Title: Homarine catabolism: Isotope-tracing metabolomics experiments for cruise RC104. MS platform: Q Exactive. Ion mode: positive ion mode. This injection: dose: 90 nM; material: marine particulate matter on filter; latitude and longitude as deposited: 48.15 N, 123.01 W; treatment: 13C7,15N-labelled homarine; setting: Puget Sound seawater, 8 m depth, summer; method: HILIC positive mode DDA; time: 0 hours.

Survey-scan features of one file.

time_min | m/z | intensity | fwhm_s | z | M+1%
12.24 | 115.059 | 2.7e4 | 48 | - | -
12.24 | 85.042 | 1.4e4 | 17 | - | -
12.24 | 353.981 | 1.1e4 | 18 | - | -
12.24 | 162.984 | 1.1e4 | 94 | - | -
12.24 | 162.128 | 9.6e3 | 52 | - | -
12.26 | 357.026 | 2.8e4 | 22 | - | -
12.26 | 238.052 | 1.5e4 | 21 | - | -
12.26 | 171.076 | 1.5e4 | 18 | - | -
12.26 | 182.059 | 1.2e4 | 7 | - | -
12.26 | 289.000 | 1.0e4 | 87 | - | -
12.26 | 375.116 | 8.6e3 | 13 | - | -
12.26 | 234.185 | 7.9e3 | 29 | - | -
12.26 | 327.037 | 7.8e3 | 10 | - | -
12.26 | 221.088 | 7.8e3 | 11 | - | -
12.26 | 153.071 | 7.7e3 | 17 | - | -
12.26 | 187.126 | 7.5e3 | 13 | - | -
12.29 | 227.034 | 2.8e4 | 21 | - | -
12.29 | 292.063 | 2.7e4 | 22 | - | -
12.29 | 68.050 | 2.4e4 | 76 | - | -
12.29 | 131.047 | 2.3e4 | 15 | - | -
12.29 | 152.074 | 1.2e4 | 22 | - | -
12.29 | 136.064 | 9.7e3 | 22 | - | -
12.31 | 233.038 | 2.3e4 | 21 | - | -
12.31 | 308.040 | 1.8e4 | 17 | - | -
12.31 | 151.070 | 1.2e4 | 10 | - | -
12.31 | 174.076 | 1.1e4 | 19 | - | -
12.31 | 268.060 | 1.0e4 | 14 | - | -
12.31 | 309.119 | 9.9e3 | 10 | - | -
12.31 | 89.060 | 9.5e3 | 19 | - | -
12.31 | 97.040 | 8.2e3 | 10 | - | -
12.33 | 336.052 | 1.7e4 | 21 | - | -
12.33 | 88.058 | 1.4e4 | 19 | - | -
12.33 | 291.028 | 1.3e4 | 17 | - | -
12.33 | 359.024 | 9.4e3 | 17 | - | -
12.33 | 294.060 | 8.9e3 | 18 | - | -
12.35 | 123.394 | 2.2e4 | 11 | - | -
12.35 | 216.094 | 1.7e4 | 15 | - | -
12.35 | 135.067 | 1.4e4 | 19 | - | -
12.35 | 262.111 | 1.0e4 | 8 | - | -
12.35 | 71.069 | 1.0e4 | 45 | - | -
12.35 | 352.259 | 9.6e3 | 14 | - | -
12.35 | 91.543 | 8.3e3 | 8 | - | -
12.38 | 88.113 | 1.2e4 | 47 | - | -
12.38 | 111.056 | 1.1e4 | 161 | - | -
12.38 | 186.961 | 1.0e4 | 16 | - | -
12.38 | 145.061 | 1.0e4 | 20 | - | -
12.38 | 188.067 | 9.9e3 | 12 | - | -
12.38 | 164.028 | 7.0e3 | 6 | - | -
12.40 | 229.067 | 1.6e4 | 20 | - | -
12.40 | 382.065 | 1.4e4 | 18 | - | -
12.40 | 89.055 | 1.3e4 | 14 | - | -
12.40 | 89.071 | 1.2e4 | 108 | - | -
12.40 | 145.934 | 9.5e3 | 19 | - | -
12.40 | 200.045 | 8.7e3 | 61 | - | -
12.40 | 225.984 | 8.0e3 | 11 | - | -
12.40 | 82.053 | 7.7e3 | 9 | - | -
12.42 | 522.202 | 1.9e4 | 36 | - | -
12.42 | 350.053 | 1.1e4 | 16 | - | -
12.42 | 316.995 | 9.8e3 | 20 | - | -
12.42 | 97.085 | 9.0e3 | 23 | - | -
12.42 | 77.039 | 8.0e3 | 28 | - | -
12.42 | 150.067 | 7.6e3 | 17 | - | -
12.42 | 179.074 | 7.4e3 | 15 | - | -
12.45 | 336.095 | 3.8e4 | 16 | - | -
12.45 | 215.088 | 1.7e4 | 36 | - | -
12.45 | 240.985 | 8.5e3 | 26 | - | -
12.45 | 603.893 | 8.0e3 | 18 | - | -
12.47 | 95.050 | 3.9e4 | 20 | - | -
12.47 | 160.012 | 2.2e4 | 147 | - | -
12.47 | 285.144 | 1.0e4 | 11 | - | -
12.47 | 145.985 | 9.6e3 | 46 | - | -
12.47 | 122.913 | 8.3e3 | 23 | - | -
12.47 | 179.064 | 8.0e3 | 19 | - | -
12.47 | 123.167 | 7.4e3 | 12 | - | -
12.49 | 140.067 | 2.8e4 | 166 | - | -
12.49 | 115.060 | 2.4e4 | 20 | - | -
12.49 | 144.065 | 1.7e4 | 20 | - | -
12.49 | 123.016 | 8.9e3 | 14 | - | -
12.51 | 162.076 | 3.9e4 | 18 | - | -
12.51 | 198.128 | 9.0e3 | 89 | - | -
12.54 | 159.076 | 3.5e4 | 15 | - | -
12.54 | 253.952 | 1.1e4 | 28 | - | -
12.54 | 113.071 | 1.1e4 | 35 | - | -
12.54 | 241.022 | 1.0e4 | 33 | - | -
12.54 | 159.008 | 9.0e3 | 44 | - | -
12.56 | 125.047 | 1.1e4 | 14 | - | -
12.56 | 114.105 | 9.6e3 | 57 | - | -
12.56 | 75.094 | 8.2e3 | 8 | - | -
12.56 | 642.887 | 8.1e3 | 13 | - | -
12.56 | 175.123 | 7.9e3 | 28 | - | -
12.58 | 123.112 | 1.2e4 | 7 | - | -
12.58 | 134.096 | 9.8e3 | 8 | - | -
12.60 | 334.089 | 1.9e4 | 20 | - | -
12.60 | 130.933 | 1.8e4 | 40 | - | -
12.60 | 164.612 | 1.2e4 | 65 | - | -
12.60 | 176.025 | 1.2e4 | 18 | - | -
12.60 | 197.995 | 8.8e3 | 44 | - | -
12.63 | 149.013 | 8.0e3 | 21 | - | -
12.65 | 238.988 | 3.2e4 | 176 | - | -
12.65 | 123.007 | 2.6e4 | 139 | - | -
12.65 | 448.165 | 1.2e4 | 10 | - | -
12.65 | 399.968 | 1.0e4 | 10 | - | -
12.65 | 269.974 | 9.0e3 | 12 | - | -
12.65 | 309.954 | 7.8e3 | 21 | - | -
12.67 | 66.035 | 2.0e4 | 49 | - | -
12.67 | 74.531 | 1.4e4 | 24 | - | -
12.67 | 663.861 | 1.1e4 | 116 | - | -
12.67 | 259.008 | 1.1e4 | 94 | - | -
12.67 | 418.952 | 1.0e4 | 111 | - | -
12.67 | 210.058 | 8.2e3 | 17 | - | -
12.67 | 184.032 | 8.2e3 | 16 | - | -
12.67 | 158.154 | 7.2e3 | 11 | - | -
12.67 | 236.953 | 7.2e3 | 10 | - | -
12.67 | 153.050 | 7.0e3 | 23 | - | -
12.69 | 328.977 | 4.5e4 | 190 | - | -
12.69 | 544.937 | 1.7e4 | 25 | 1 | 37
12.69 | 135.102 | 1.2e4 | 203 | - | -
12.69 | 361.153 | 7.7e3 | 10 | - | -
12.69 | 164.028 | 7.4e3 | 22 | - | -
12.72 | 95.050 | 3.5e4 | 6 | - | -
12.72 | 185.077 | 1.1e4 | 26 | - | -
12.72 | 230.248 | 8.1e3 | 13 | - | -
12.72 | 374.962 | 7.4e3 | 17 | - | -
12.72 | 270.148 | 7.2e3 | 17 | - | -
12.72 | 99.971 | 6.9e3 | 11 | - | -
12.74 | 216.096 | 1.7e4 | 38 | - | -
12.74 | 684.255 | 1.3e4 | 25 | - | -
12.74 | 226.024 | 1.2e4 | 114 | - | -
12.74 | 112.062 | 1.0e4 | 33 | - | -
12.74 | 97.040 | 1.0e4 | 54 | - | -
12.74 | 88.040 | 8.0e3 | 31 | - | -
12.74 | 261.143 | 7.1e3 | 11 | - | -
12.77 | 274.274 | 1.2e4 | 116 | - | -
12.77 | 89.060 | 9.4e3 | 18 | - | -
12.77 | 413.996 | 7.3e3 | 28 | - | -
12.79 | 124.004 | 2.7e4 | 118 | - | -
12.79 | 115.060 | 1.5e4 | 9 | - | -
12.79 | 165.030 | 9.9e3 | 11 | - | -
12.79 | 173.021 | 9.8e3 | 6 | - | -
12.79 | 172.152 | 9.3e3 | 17 | - | -
12.79 | 145.934 | 8.9e3 | 7 | - | -
12.79 | 225.984 | 8.8e3 | 13 | - | -
12.82 | 141.014 | 2.2e4 | 101 | - | -
12.82 | 99.988 | 1.3e4 | 144 | - | -
12.82 | 182.028 | 1.2e4 | 35 | - | -
12.82 | 103.087 | 9.6e3 | 86 | - | -
12.82 | 229.950 | 9.3e3 | 66 | - | -
12.82 | 142.123 | 7.7e3 | 34 | - | -
12.82 | 275.091 | 7.2e3 | 7 | - | -
12.84 | 123.066 | 1.8e4 | 68 | - | -
12.84 | 215.089 | 1.7e4 | 29 | - | -
12.84 | 106.053 | 1.4e4 | 54 | - | -
12.84 | 112.100 | 9.4e3 | 42 | - | -
12.84 | 164.106 | 8.9e3 | 93 | - | -
12.84 | 186.185 | 8.0e3 | 7 | - | -
12.86 | 125.107 | 1.7e4 | 28 | - | -
12.86 | 125.047 | 1.1e4 | 6 | - | -
12.86 | 165.051 | 1.1e4 | 93 | - | -
12.86 | 141.113 | 7.4e3 | 13 | - | -
12.88 | 524.896 | 1.2e4 | 26 | - | -
12.88 | 169.047 | 1.1e4 | 47 | - | -
12.91 | 240.998 | 4.9e4 | 190 | - | -
12.91 | 434.186 | 2.2e4 | 14 | - | -
12.91 | 286.985 | 8.7e3 | 11 | - | -
12.91 | 109.076 | 8.1e3 | 22 | - | -
12.91 | 130.134 | 8.0e3 | 14 | - | -
12.91 | 140.082 | 7.4e3 | 14 | - | -
12.91 | 331.010 | 7.0e3 | 30 | - | -
12.93 | 95.050 | 3.9e4 | 15 | - | -
12.93 | 223.986 | 2.7e4 | 160 | - | -
12.93 | 142.048 | 2.3e4 | 11 | - | -
12.93 | 353.981 | 1.2e4 | 50 | - | -
12.93 | 352.259 | 1.2e4 | 40 | - | -
12.93 | 503.150 | 1.0e4 | 17 | - | -
12.93 | 173.021 | 7.6e3 | 14 | - | -
12.96 | 143.004 | 4.0e4 | 6 | - | -
12.96 | 130.050 | 3.9e4 | 6 | - | -
12.96 | 159.017 | 2.5e4 | 9 | - | -
12.96 | 209.052 | 2.4e4 | 7 | - | -
12.96 | 168.025 | 2.3e4 | 10 | - | -
12.96 | 340.267 | 2.2e4 | 53 | - | -
12.96 | 273.126 | 2.0e4 | 8 | - | -
12.96 | 115.964 | 1.4e4 | 17 | - | -
12.96 | 126.021 | 1.1e4 | 90 | - | -
12.98 | 170.012 | 2.2e4 | 26 | - | -
12.98 | 115.060 | 1.9e4 | 10 | - | -
12.98 | 312.016 | 1.2e4 | 166 | - | -
12.98 | 236.113 | 1.0e4 | 33 | - | -
12.98 | 160.023 | 9.4e3 | 25 | - | -
12.98 | 217.107 | 7.8e3 | 10 | - | -
13.00 | 123.100 | 3.3e4 | 257 | - | -
13.00 | 267.976 | 2.6e4 | 121 | - | -
13.00 | 86.097 | 1.8e4 | 87 | - | -
13.00 | 134.096 | 8.7e3 | 17 | - | -
13.00 | 627.911 | 7.4e3 | 14 | - | -
13.03 | 277.103 | 2.0e4 | 16 | - | -
13.03 | 324.123 | 1.3e4 | 22 | - | -
13.03 | 123.055 | 1.1e4 | 21 | - | -
13.03 | 97.085 | 8.2e3 | 68 | - | -
13.03 | 303.959 | 7.9e3 | 10 | - | -
13.03 | 117.102 | 7.2e3 | 14 | - | -
13.03 | 212.938 | 7.2e3 | 25 | - | -
13.03 | 209.070 | 7.0e3 | 15 | - | -
13.05 | 123.394 | 1.8e4 | 10 | - | -
13.05 | 277.139 | 1.6e4 | 15 | - | -
13.05 | 167.013 | 1.2e4 | 197 | - | -
13.05 | 241.999 | 1.0e4 | 14 | - | -
13.05 | 256.263 | 1.0e4 | 103 | - | -
13.05 | 628.907 | 9.5e3 | 53 | - | -
13.05 | 384.403 | 9.3e3 | 29 | - | -
13.05 | 219.047 | 7.5e3 | 12 | - | -
13.07 | 142.048 | 2.1e4 | 11 | - | -
13.07 | 236.953 | 1.1e4 | 18 | - | -
13.07 | 603.893 | 9.1e3 | 26 | - | -
13.07 | 88.113 | 9.1e3 | 15 | - | -
13.07 | 642.887 | 8.0e3 | 25 | - | -
13.07 | 200.045 | 7.7e3 | 36 | - | -
13.07 | 123.059 | 7.0e3 | 21 | - | -
13.09 | 345.941 | 1.1e4 | 47 | - | -
13.09 | 269.974 | 8.6e3 | 25 | - | -
13.09 | 670.866 | 7.6e3 | 11 | - | -
13.12 | 98.985 | 1.6e4 | 40 | - | -
13.12 | 186.036 | 1.3e4 | 64 | - | -
13.12 | 350.017 | 1.2e4 | 115 | - | -
13.12 | 240.985 | 1.2e4 | 87 | - | -
13.12 | 97.001 | 8.5e3 | 18 | - | -
13.14 | 91.543 | 1.3e4 | 9 | - | -
13.14 | 241.022 | 1.1e4 | 89 | - | -
13.14 | 240.014 | 8.8e3 | 16 | - | -
13.14 | 103.551 | 8.2e3 | 14 | - | -
13.16 | 319.114 | 1.3e4 | 79 | - | -
13.16 | 521.161 | 1.2e4 | 14 | - | -
13.16 | 170.027 | 1.0e4 | 26 | - | -
13.16 | 731.853 | 7.0e3 | 8 | - | -
13.18 | 338.090 | 2.9e4 | 19 | - | -
13.18 | 440.116 | 1.4e4 | 20 | - | -
13.18 | 294.979 | 1.2e4 | 63 | - | -
13.21 | 142.048 | 2.0e4 | 5 | - | -
13.21 | 558.917 | 1.1e4 | 51 | - | -
13.21 | 747.830 | 9.2e3 | 9 | - | -
13.21 | 225.984 | 9.1e3 | 12 | - | -
13.21 | 436.341 | 7.2e3 | 28 | - | -
13.23 | 215.089 | 1.7e4 | 14 | - | -
13.23 | 253.952 | 1.4e4 | 12 | - | -
13.23 | 392.287 | 1.1e4 | 61 | - | -
13.23 | 452.927 | 8.7e3 | 29 | - | -
13.25 | 330.975 | 8.2e3 | 18 | - | -
13.28 | 142.048 | 1.9e4 | 7 | - | -
13.28 | 145.934 | 1.1e4 | 39 | - | -
13.28 | 261.037 | 8.3e3 | 12 | - | -
13.28 | 224.987 | 7.4e3 | 17 | - | -
13.28 | 129.102 | 7.2e3 | 16 | - | -
13.30 | 303.177 | 1.4e4 | 18 | - | -
13.30 | 175.123 | 9.8e3 | 44 | - | -
13.30 | 199.169 | 7.9e3 | 10 | - | -
13.33 | 223.021 | 1.8e4 | 35 | - | -
13.33 | 123.112 | 1.2e4 | 40 | - | -
13.33 | 242.995 | 8.7e3 | 23 | - | -
13.33 | 122.968 | 7.8e3 | 30 | - | -
13.33 | 275.091 | 7.4e3 | 22 | - | -
13.33 | 627.910 | 7.2e3 | 18 | - | -
13.34 | 123.394 | 1.9e4 | 17 | - | -
13.34 | 222.024 | 1.5e4 | 57 | - | -
13.34 | 114.105 | 8.9e3 | 71 | - | -
13.34 | 456.957 | 8.0e3 | 10 | - | -
13.34 | 119.036 | 7.8e3 | 7 | - | -
13.34 | 136.971 | 7.1e3 | 11 | - | -
13.37 | 232.984 | 2.7e4 | 118 | - | -
13.37 | 215.089 | 2.2e4 | 8 | - | -
13.37 | 183.032 | 2.0e4 | 151 | - | -
13.37 | 114.955 | 1.7e4 | 99 | - | -
13.37 | 98.072 | 1.2e4 | 26 | - | -
13.37 | 289.000 | 1.0e4 | 71 | - | -
13.37 | 165.012 | 8.9e3 | 11 | - | -
13.37 | 374.962 | 8.5e3 | 18 | - | -
13.37 | 112.051 | 7.7e3 | 28 | - | -
13.39 | 95.050 | 4.0e4 | 29 | - | -
13.39 | 308.116 | 2.2e4 | 18 | - | -
13.39 | 125.047 | 1.5e4 | 38 | - | -
13.39 | 335.073 | 1.1e4 | 14 | - | -
13.39 | 186.961 | 1.0e4 | 58 | - | -
13.39 | 669.865 | 9.9e3 | 79 | - | -
13.39 | 426.948 | 8.9e3 | 25 | - | -
13.39 | 232.093 | 8.4e3 | 10 | - | -
13.39 | 158.154 | 7.7e3 | 69 | - | -
13.41 | 157.979 | 3.3e4 | 100 | - | -
13.41 | 76.076 | 1.8e4 | 56 | - | -
13.41 | 131.082 | 1.1e4 | 85 | - | -
13.41 | 169.047 | 9.6e3 | 13 | - | -
13.41 | 180.997 | 9.2e3 | 28 | - | -
13.41 | 153.050 | 8.0e3 | 15 | - | -
13.41 | 253.961 | 7.1e3 | 17 | - | -
13.44 | 311.966 | 1.4e4 | 29 | - | -
13.44 | 394.006 | 1.3e4 | 78 | - | -
13.44 | 522.202 | 1.1e4 | 36 | - | -
13.44 | 295.978 | 1.1e4 | 58 | - | -
13.44 | 390.939 | 8.1e3 | 11 | - | -
13.44 | 145.985 | 7.3e3 | 36 | - | -
13.46 | 167.061 | 1.7e4 | 162 | - | -
13.46 | 163.075 | 9.6e3 | 13 | - | -
13.46 | 168.025 | 9.4e3 | 32 | - | -
13.46 | 115.095 | 8.2e3 | 60 | - | -
13.46 | 165.147 | 7.4e3 | 49 | - | -
13.49 | 140.015 | 2.4e4 | 165 | - | -
13.49 | 115.059 | 2.3e4 | 13 | - | -
13.49 | 123.066 | 1.6e4 | 44 | - | -
13.49 | 368.957 | 1.4e4 | 40 | - | -
13.49 | 186.185 | 1.3e4 | 50 | - | -
13.49 | 183.078 | 1.2e4 | 102 | - | -
13.49 | 353.981 | 1.1e4 | 61 | - | -
13.49 | 164.105 | 8.7e3 | 28 | - | -
13.49 | 165.030 | 7.5e3 | 10 | - | -
13.49 | 197.995 | 7.5e3 | 13 | - | -
13.51 | 190.956 | 2.2e4 | 147 | - | -
13.51 | 497.918 | 1.3e4 | 125 | - | -
13.51 | 123.055 | 1.0e4 | 13 | - | -
13.51 | 126.020 | 9.1e3 | 17 | - | -
13.51 | 179.064 | 7.0e3 | 23 | - | -
13.53 | 101.035 | 7.7e3 | 11 | - | -
13.53 | 352.259 | 7.3e3 | 18 | - | -
13.56 | 95.049 | 4.0e4 | 6 | - | -
13.56 | 217.107 | 1.2e4 | 49 | - | -
13.58 | 164.612 | 1.1e4 | 27 | - | -
13.58 | 143.004 | 9.8e3 | 13 | - | -
13.58 | 316.995 | 8.9e3 | 36 | - | -
13.58 | 413.996 | 7.9e3 | 28 | - | -
13.60 | 120.972 | 2.3e4 | 102 | - | -
13.60 | 123.394 | 1.9e4 | 15 | - | -
13.60 | 409.984 | 8.5e3 | 25 | - | -
13.60 | 122.913 | 8.0e3 | 21 | - | -
13.63 | 503.910 | 1.9e4 | 28 | - | -
13.63 | 71.069 | 1.0e4 | 110 | - | -
13.63 | 331.010 | 7.6e3 | 11 | - | -
13.65 | 168.050 | 1.7e4 | 44 | - | -
13.65 | 273.253 | 1.3e4 | 53 | - | -
13.65 | 169.047 | 1.1e4 | 51 | - | -
13.65 | 184.075 | 1.1e4 | 86 | - | -
13.65 | 224.987 | 1.0e4 | 13 | - | -
13.65 | 309.991 | 8.0e3 | 14 | - | -
13.65 | 101.053 | 7.6e3 | 39 | - | -
13.65 | 559.224 | 7.2e3 | 13 | - | -
13.67 | 346.950 | 1.3e4 | 99 | - | -
13.67 | 226.034 | 1.3e4 | 99 | - | -
13.67 | 525.893 | 1.2e4 | 22 | - | -
13.67 | 545.938 | 1.0e4 | 16 | - | -
13.67 | 88.113 | 7.5e3 | 31 | - | -
13.70 | 123.065 | 1.4e4 | 31 | - | -
13.70 | 187.144 | 1.3e4 | 20 | - | -
13.70 | 330.975 | 9.6e3 | 43 | - | -
13.70 | 210.058 | 8.9e3 | 46 | - | -
13.70 | 747.830 | 8.3e3 | 18 | - | -
13.72 | 257.153 | 9.4e3 | 42 | - | -
13.72 | 164.028 | 8.7e3 | 53 | - | -
13.72 | 183.081 | 7.1e3 | 15 | - | -
13.74 | 239.964 | 1.5e4 | 137 | - | -
13.74 | 144.031 | 1.2e4 | 15 | - | -
13.74 | 192.954 | 1.1e4 | 15 | - | -
13.74 | 136.971 | 9.1e3 | 63 | - | -
13.74 | 252.144 | 7.3e3 | 15 | - | -
13.76 | 156.983 | 2.8e4 | 49 | - | -
13.76 | 173.992 | 2.7e4 | 135 | - | -
13.76 | 212.986 | 2.1e4 | 161 | - | -
13.76 | 416.978 | 1.7e4 | 50 | - | -
13.76 | 201.001 | 1.6e4 | 24 | - | -
13.76 | 159.008 | 1.4e4 | 113 | - | -
13.76 | 145.028 | 1.0e4 | 21 | - | -
13.76 | 165.012 | 9.0e3 | 11 | - | -
13.76 | 100.040 | 8.3e3 | 15 | - | -
13.76 | 147.008 | 6.9e3 | 16 | - | -
13.79 | 239.985 | 3.4e4 | 176 | - | -
13.79 | 182.028 | 1.1e4 | 64 | - | -
13.79 | 242.996 | 8.1e3 | 48 | - | -
13.79 | 310.987 | 7.3e3 | 29 | - | -
13.79 | 165.147 | 7.3e3 | 11 | - | -
13.81 | 179.997 | 2.3e4 | 99 | - | -
13.81 | 142.048 | 1.9e4 | 13 | - | -
13.81 | 274.274 | 1.0e4 | 53 | - | -
13.81 | 197.995 | 8.8e3 | 17 | - | -
13.81 | 104.908 | 8.7e3 | 13 | - | -
13.81 | 208.074 | 8.5e3 | 38 | - | -
13.81 | 132.966 | 8.4e3 | 26 | - | -
13.84 | 171.959 | 3.4e4 | 150 | - | -
13.84 | 383.399 | 3.1e4 | 200 | - | -
13.84 | 89.071 | 1.3e4 | 79 | - | -
13.84 | 89.080 | 1.1e4 | 154 | - | -
13.84 | 145.934 | 9.5e3 | 10 | - | -
13.84 | 115.964 | 7.6e3 | 8 | - | -
13.84 | 61.048 | 7.5e3 | 9 | - | -
13.86 | 95.050 | 4.2e4 | 15 | - | -
13.86 | 111.056 | 1.3e4 | 42 | - | -
13.86 | 374.962 | 1.0e4 | 39 | - | -
13.86 | 112.076 | 9.9e3 | 46 | - | -
13.86 | 286.985 | 9.3e3 | 38 | - | -
13.86 | 370.990 | 7.3e3 | 15 | - | -
13.88 | 284.988 | 4.7e4 | 193 | - | -
13.88 | 233.980 | 3.3e4 | 187 | - | -
13.88 | 142.003 | 1.8e4 | 11 | - | -
13.88 | 223.050 | 9.4e3 | 115 | - | -
13.88 | 159.061 | 7.7e3 | 16 | - | -
13.88 | 181.163 | 7.2e3 | 8 | - | -
